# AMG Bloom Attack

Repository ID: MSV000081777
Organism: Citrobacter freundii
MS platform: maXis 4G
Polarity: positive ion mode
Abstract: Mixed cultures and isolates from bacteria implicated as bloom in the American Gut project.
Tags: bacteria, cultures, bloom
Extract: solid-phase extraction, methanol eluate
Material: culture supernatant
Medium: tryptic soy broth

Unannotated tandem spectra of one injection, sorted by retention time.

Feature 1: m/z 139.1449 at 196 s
strong (>30%): 121.126 139.146
medium (5-30%): 109.119 122.132
weak (<5%): 82.098 96.082 96.114 105.087 108.114 109.098 110.105 111.135 116.019 122.104

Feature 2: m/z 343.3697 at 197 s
strong (>30%): 118.136 198.232
medium (5-30%): 116.120 119.135 132.157 167.146 168.154 181.152 184.210 199.228 212.243 226.202 229.250 231.267 268.179 298.220 335.291 341.341

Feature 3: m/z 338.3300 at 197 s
strong (>30%): 338.330
medium (5-30%): 135.113 162.173 168.123 169.130 173.182 190.178 218.186 247.232
weak (<5%): 130.119 144.131 157.163 182.160 190.211 197.210 199.171 273.748 312.355

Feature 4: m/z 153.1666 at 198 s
strong (>30%): 123.144 135.150 153.167
medium (5-30%): 80.090 105.075 107.104 111.089 114.086 121.123 122.134 123.097 136.132 138.122 140.123 145.114
weak (<5%): 93.093 120.108 124.142

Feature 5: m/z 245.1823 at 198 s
strong (>30%): 245.182
medium (5-30%): 118.136 120.129 154.133 197.210
weak (<5%): 93.104 98.083 124.059 130.138 140.088 154.156 157.156 169.104 186.170 206.229 233.232 234.228 243.235

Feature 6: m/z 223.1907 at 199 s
strong (>30%): 149.085 177.129
medium (5-30%): 121.079 150.090
weak (<5%): 167.102 178.131

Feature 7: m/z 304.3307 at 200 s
strong (>30%): 248.244 304.330
medium (5-30%): 162.171 190.178 218.187 219.192 249.249
weak (<5%): 109.121 137.126 148.116 168.127 177.166 179.179 191.184 208.234 220.236 247.234 275.282

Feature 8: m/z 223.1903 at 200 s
strong (>30%): 149.086 177.129
medium (5-30%): 150.089 167.104
weak (<5%): 121.078 219.201

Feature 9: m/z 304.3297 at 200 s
strong (>30%): 248.244 304.330
medium (5-30%): 190.179 218.182 249.251 275.280
weak (<5%): 135.111 135.144 162.173 164.142 168.125 168.154 192.202 208.231 219.189 247.233 257.271 284.284

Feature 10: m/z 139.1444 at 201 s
strong (>30%): 121.125 139.145
medium (5-30%): 96.111 108.111 109.123
weak (<5%): 80.980 82.099 94.111 97.125 107.103 110.119 116.048 120.987 122.127 124.114

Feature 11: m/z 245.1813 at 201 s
strong (>30%): 120.131 154.140 212.198
medium (5-30%): 93.091 98.103 125.159 127.127 133.139 134.108 139.139 161.141 168.151 172.173 181.169 186.209 221.197 229.218 235.241

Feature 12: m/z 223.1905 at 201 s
strong (>30%): 149.085 177.130
medium (5-30%): 121.080 155.193 157.133 194.092 202.165
weak (<5%): 107.146 119.093 125.159 127.069 138.093 150.085 151.092 182.121 194.220 210.186 223.192

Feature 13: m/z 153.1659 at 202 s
strong (>30%): 123.142 153.165
medium (5-30%): 85.115 95.107 96.086 98.031 110.107 120.122 122.136 127.168 135.146
weak (<5%): 83.096 84.115 99.025 108.083 124.116 125.125 138.130

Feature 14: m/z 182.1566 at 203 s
strong (>30%): 155.182 182.156
medium (5-30%): 121.128 138.121 138.184 140.135 150.137 151.193 155.124 156.127 160.035 160.126 163.147 163.175 164.140 167.113 169.149 180.162

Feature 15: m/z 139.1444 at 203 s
strong (>30%): 121.127 139.144
medium (5-30%): 82.100 109.123
weak (<5%): 79.087 81.058 94.103 96.105 107.079 110.122 111.134 120.085 122.134 124.119 135.105

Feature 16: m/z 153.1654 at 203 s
strong (>30%): 153.165
medium (5-30%): 80.071 93.078 99.025 110.105 120.118 123.146 124.143 125.155 128.076 135.147 138.135 148.134
weak (<5%): 85.109 99.018 121.123 122.135 134.071

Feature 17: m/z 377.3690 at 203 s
strong (>30%): 120.130 166.155
medium (5-30%): 121.132 146.132 148.136 167.160 184.208 192.156 202.143 220.158 229.248 232.230 287.269 315.276 356.305
weak (<5%): 119.110 132.160 331.253

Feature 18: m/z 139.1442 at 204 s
strong (>30%): 121.125 139.144
medium (5-30%): 109.118
weak (<5%): 93.083 93.094 94.104 96.107 97.118 108.110 109.091 111.135 120.133 122.128

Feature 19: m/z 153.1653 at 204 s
strong (>30%): 153.164
medium (5-30%): 123.142 135.148
weak (<5%): 94.104 107.104 109.148 113.997 123.107 136.145

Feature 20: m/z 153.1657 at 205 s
strong (>30%): 135.146 153.165
medium (5-30%): 109.120 123.141 124.065 140.834
weak (<5%): 81.065 86.115 99.026 110.081 110.107 111.131 115.053 122.074 122.131 129.111 134.993 139.064

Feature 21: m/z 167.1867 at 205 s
strong (>30%): 167.187
medium (5-30%): 84.996 103.008 121.136 122.135 123.141 126.075 126.104 137.163 139.143 139.176 144.055 146.103 149.170 150.119 152.151 154.118 162.077

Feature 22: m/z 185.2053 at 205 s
strong (>30%): 140.167 185.205
medium (5-30%): 86.116 91.092 124.087 132.131 143.021 145.186 152.117 157.106 159.144 161.136 162.167 163.115 163.187 166.164 169.089 180.041

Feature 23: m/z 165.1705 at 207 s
strong (>30%): 165.170
medium (5-30%): 84.994 120.130 122.135 123.144 125.121 135.150 139.180 147.151 150.142
weak (<5%): 103.009 121.125 133.124 134.113 136.146 138.134 149.132 153.106

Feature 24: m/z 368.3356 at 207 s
strong (>30%): 184.173 195.190 251.207
medium (5-30%): 110.117 120.129 125.160 138.147 144.145 197.216 211.231 220.227 241.213 242.264 301.256 302.246 323.774 339.341 346.296

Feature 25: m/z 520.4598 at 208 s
strong (>30%): 463.894 520.458
medium (5-30%): 136.131 229.247 249.262 464.398 464.898
weak (<5%): 147.107 199.120 221.253 278.232 281.220 291.229 301.260 336.282 362.297 415.358 465.400

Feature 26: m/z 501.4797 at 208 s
strong (>30%): 136.130 383.390
medium (5-30%): 127.139 137.135 155.145 217.224 229.250 384.388 399.368
weak (<5%): 119.096 120.129 183.225 184.207 233.231 246.231 375.357 400.378 496.460

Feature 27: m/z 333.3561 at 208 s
strong (>30%): 174.199 220.224
medium (5-30%): 221.229 279.351 333.356
weak (<5%): 103.091 117.115 118.112 120.128 153.189 159.059 188.148 188.217 191.171 192.224 197.200 205.164 234.246

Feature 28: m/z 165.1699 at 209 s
strong (>30%): 84.992 165.170
medium (5-30%): 79.080 121.128 123.138 125.124 126.037 135.145 136.136 139.178 148.140 152.107 152.156
weak (<5%): 149.157

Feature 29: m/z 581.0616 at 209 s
strong (>30%): 235.241
medium (5-30%): 120.132 179.228 195.194 199.192 207.232 227.194 229.211 229.248 236.245 344.326 455.462
weak (<5%): 101.112 116.120 217.226 245.231 342.328 345.345

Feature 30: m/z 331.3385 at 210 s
strong (>30%): 99.024 159.157 188.148 205.182
medium (5-30%): 118.111 127.160 130.114 132.135 142.123 144.140 146.120 170.132 175.065 177.062 189.151 206.187 285.309 329.364

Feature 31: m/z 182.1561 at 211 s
strong (>30%): 182.157
medium (5-30%): 85.108 95.122 99.025 124.155 125.127 135.152 136.134 137.121 138.141 138.172 140.131 145.131 147.145 153.198 155.183 160.034 164.136

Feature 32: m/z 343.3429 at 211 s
strong (>30%): 148.135 343.344
medium (5-30%): 110.112 116.116 130.118 133.118 149.143 185.152 199.100 208.181 214.213 222.206 223.208 262.151 269.248 294.753 341.367
weak (<5%): 146.158

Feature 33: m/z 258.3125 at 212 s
strong (>30%): 132.155
medium (5-30%): 127.162 133.158
weak (<5%): 109.145 128.166 210.179 219.211 258.313

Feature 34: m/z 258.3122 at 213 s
strong (>30%): 132.156
medium (5-30%): 127.163 133.158
weak (<5%): 109.144 197.213 258.311

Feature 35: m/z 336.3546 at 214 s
strong (>30%): 136.131 165.122 182.156
medium (5-30%): 119.096 123.093 137.134 183.159
weak (<5%): 91.088 95.086 95.124 147.104 166.126 331.247 336.358

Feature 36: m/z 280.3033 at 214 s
strong (>30%): 280.304
medium (5-30%): 102.134 151.155 152.155 157.134 161.079 165.206 166.155 167.185 173.085 174.163 187.099 194.193 215.211 236.218 256.209 268.728 272.189

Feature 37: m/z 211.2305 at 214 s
strong (>30%): 211.230
medium (5-30%): 154.136 183.223
weak (<5%): 90.922 97.117 98.098 109.128 114.140 127.139 133.152 136.178 138.184 149.073 156.201 167.219 168.202 177.169 189.117

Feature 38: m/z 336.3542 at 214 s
strong (>30%): 136.130 182.154
medium (5-30%): 81.101 123.096 137.134 147.102 165.122 183.161 244.227 290.338 331.249
weak (<5%): 120.101 120.133 138.124 147.172 229.242 233.211 303.242

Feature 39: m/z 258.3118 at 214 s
strong (>30%): 132.155
medium (5-30%): 84.077 91.094 109.144 120.132 121.061 124.162 128.172 129.152 133.160 135.170 136.135 155.143 168.142 183.091 184.152 197.211 211.224

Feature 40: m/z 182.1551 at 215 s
strong (>30%): 105.075 182.154
medium (5-30%): 85.110 97.094 97.116 99.030 106.107 150.115 152.154 155.179 157.205 158.095 159.119 160.033 164.131 165.123 165.143 165.172

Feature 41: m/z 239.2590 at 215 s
strong (>30%): 239.260
medium (5-30%): 109.110 116.154 119.080 126.099 133.138 147.150 175.066 195.199 196.161 197.201 207.183 209.144 215.112 216.195 220.232 224.199 226.085

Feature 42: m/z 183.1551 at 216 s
strong (>30%): 105.075 183.154
medium (5-30%): 106.078 155.178 165.171
weak (<5%): 77.068 95.090 105.050 109.118 114.136 117.052 124.083 124.147 138.142 149.103 160.032 160.115 178.050

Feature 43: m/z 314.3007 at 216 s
strong (>30%): 314.301
medium (5-30%): 99.118 140.171 155.173 168.193 212.232 214.198 215.164 242.181 243.184 265.106 269.226 271.197 289.210
weak (<5%): 183.160 186.175 188.171 243.749

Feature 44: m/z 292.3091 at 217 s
strong (>30%): 120.129 166.153
medium (5-30%): 127.163 167.158
weak (<5%): 107.091 121.131 246.284

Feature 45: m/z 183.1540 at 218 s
strong (>30%): 105.075 183.156
medium (5-30%): 106.088 127.065 128.108 138.149 140.163 155.177 157.190 162.029 162.079 164.137 165.049 165.169 169.122 170.081 178.125 180.101

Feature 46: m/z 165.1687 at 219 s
strong (>30%): 165.167
medium (5-30%): 95.098 96.121 105.111 109.110 113.015 120.128 122.133 124.134 135.149 137.161 139.182 141.096 144.052 148.018
weak (<5%): 145.031 149.126 149.158

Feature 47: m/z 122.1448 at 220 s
strong (>30%): 105.110
medium (5-30%): 79.080 80.077 81.108 96.083 105.074 122.142

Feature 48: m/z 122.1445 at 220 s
strong (>30%): 105.111
medium (5-30%): 79.091 122.143

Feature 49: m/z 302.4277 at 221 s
strong (>30%): 98.100 105.075 113.100 137.093 140.073 145.154 153.162 156.144 162.172 171.083 191.185 243.992 247.227 261.208 261.235 265.749 267.756 271.187

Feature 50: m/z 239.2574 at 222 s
strong (>30%): 197.207 239.259
medium (5-30%): 107.082 123.160 127.105 137.078 137.174 145.072 149.126 167.125 171.154 178.198 195.168 200.193 201.056 218.179 235.160 236.198

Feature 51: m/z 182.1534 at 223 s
strong (>30%): 105.074 153.198 164.135 182.152
medium (5-30%): 85.108 90.978 99.023 110.104 121.149 127.102 134.136 137.043 145.071 152.157 155.181 163.098 169.126 169.147

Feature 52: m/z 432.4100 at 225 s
strong (>30%): 119.132 135.134
medium (5-30%): 107.127 120.137 129.104 233.168 281.252 415.375
weak (<5%): 91.087 108.132 111.088 133.120 136.140 147.122 166.107 300.235 416.386

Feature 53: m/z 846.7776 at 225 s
strong (>30%): 415.377 437.368
medium (5-30%): 119.132 135.134 416.383 438.370
weak (<5%): 281.252 432.407

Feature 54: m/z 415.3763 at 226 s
strong (>30%): 119.132
medium (5-30%): 120.136 135.134
weak (<5%): 107.127 129.105

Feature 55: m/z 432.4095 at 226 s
strong (>30%): 119.132 135.133
medium (5-30%): 107.125 120.136 129.106 177.153 281.247 367.288 415.378
weak (<5%): 116.124 147.125 211.222 217.227 232.090 249.033 255.198 385.306 420.357

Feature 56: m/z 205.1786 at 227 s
strong (>30%): 188.144
medium (5-30%): 91.089 105.109 107.086 118.111 122.142 130.120 133.140 143.139 146.118 149.068 159.155 163.089 163.172 170.126 184.956 189.170 205.180

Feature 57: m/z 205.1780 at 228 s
strong (>30%): 188.145
medium (5-30%): 103.095 115.099 116.083 118.112 119.118 132.099 132.130 144.138 146.093 146.116 149.019 159.154 164.027 183.170 184.154 189.151 192.188

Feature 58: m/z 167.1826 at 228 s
strong (>30%): 84.992 167.183
medium (5-30%): 93.104 103.014 120.126 121.020 124.161 125.119 126.115 130.076 136.104 136.159 137.160 139.177 144.051 149.053 150.110 156.829

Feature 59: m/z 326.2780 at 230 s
strong (>30%): 167.127 185.147 213.150 280.257 326.276
medium (5-30%): 99.016 140.106 168.129 170.121 185.235 186.145 194.143 208.170 224.170 226.176 230.191 250.147 281.256

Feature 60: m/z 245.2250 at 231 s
strong (>30%): 120.127 245.225
medium (5-30%): 74.961 121.135 123.164 131.096 137.126 141.124 154.153 159.152 172.180 190.176 212.233 215.016 217.223 226.218 234.116

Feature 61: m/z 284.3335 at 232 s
strong (>30%): 132.154
medium (5-30%): 79.085 135.168
weak (<5%): 80.979 84.113 91.089 93.105 97.101 120.126 147.178 153.188 210.190 216.855 237.207 239.790 250.723 266.296 267.297

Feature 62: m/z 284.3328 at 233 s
strong (>30%): 132.151
medium (5-30%): 93.107 130.110 133.160 135.168 144.136 156.146 157.130 175.087 179.162 184.144 197.089 214.190 220.183 224.212 228.106 250.727 273.186

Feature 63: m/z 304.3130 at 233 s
strong (>30%): 104.093 150.116
medium (5-30%): 133.083 155.202 256.291
weak (<5%): 81.101 95.121 102.092 105.092 151.118 152.113 159.113 210.268 257.285 258.287 304.312

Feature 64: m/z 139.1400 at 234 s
strong (>30%): 121.121 139.140
medium (5-30%): 109.117
weak (<5%): 82.099 83.093 94.101 117.016 124.108 137.123

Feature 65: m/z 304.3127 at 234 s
strong (>30%): 104.092 150.116
medium (5-30%): 133.082 134.086 151.118 155.203 256.290 257.295
weak (<5%): 81.101 152.113 167.154 248.138 248.240 258.288 285.208 304.311

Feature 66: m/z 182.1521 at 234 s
strong (>30%): 153.198 155.177 182.154
medium (5-30%): 108.111 110.111 125.119 133.127 135.065 136.152 138.121 142.014 150.036 154.870 163.122 163.155 163.186 164.138 168.153

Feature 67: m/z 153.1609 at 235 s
strong (>30%): 153.161
medium (5-30%): 97.115 110.104 123.138 135.145
weak (<5%): 80.079 93.068 110.124 122.128 135.093 136.144 151.017

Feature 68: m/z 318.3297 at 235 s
strong (>30%): 120.127 166.151
medium (5-30%): 93.104 135.169 136.169 167.152
weak (<5%): 85.097 107.124 121.132 131.101 141.039 178.158 187.200 211.248 213.198 290.235 293.263 296.228

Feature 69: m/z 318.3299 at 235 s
strong (>30%): 120.127 166.150
medium (5-30%): 93.105 121.129 135.172 167.156
weak (<5%): 95.121 103.092 107.127 109.141 129.151 136.164 149.119 153.187 272.317 273.057 288.284 309.267

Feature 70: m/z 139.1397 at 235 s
strong (>30%): 121.121 139.141
medium (5-30%): 109.116 112.116
weak (<5%): 92.084 96.094 113.150 116.011 120.089 122.128

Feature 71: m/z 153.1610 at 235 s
strong (>30%): 135.144 153.162
medium (5-30%): 121.123 123.138
weak (<5%): 106.100 108.124 110.126 124.145 131.092 132.022 134.156 136.146 140.091

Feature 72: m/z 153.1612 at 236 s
strong (>30%): 153.161
medium (5-30%): 94.092 99.019 109.089 109.117 110.081 110.101 110.129 120.108 122.128 123.139 124.129 135.144
weak (<5%): 136.145

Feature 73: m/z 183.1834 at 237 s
strong (>30%): 155.181 183.182
medium (5-30%): 85.095 92.986 93.104 109.141 110.111 128.077 138.145 139.119 139.134 140.156 146.126 156.127 156.177 160.117 162.069 165.167

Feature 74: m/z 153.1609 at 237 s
strong (>30%): 153.160
medium (5-30%): 107.119 111.033 111.095 111.133 121.133 122.130 123.141 134.066 135.144
weak (<5%): 134.134
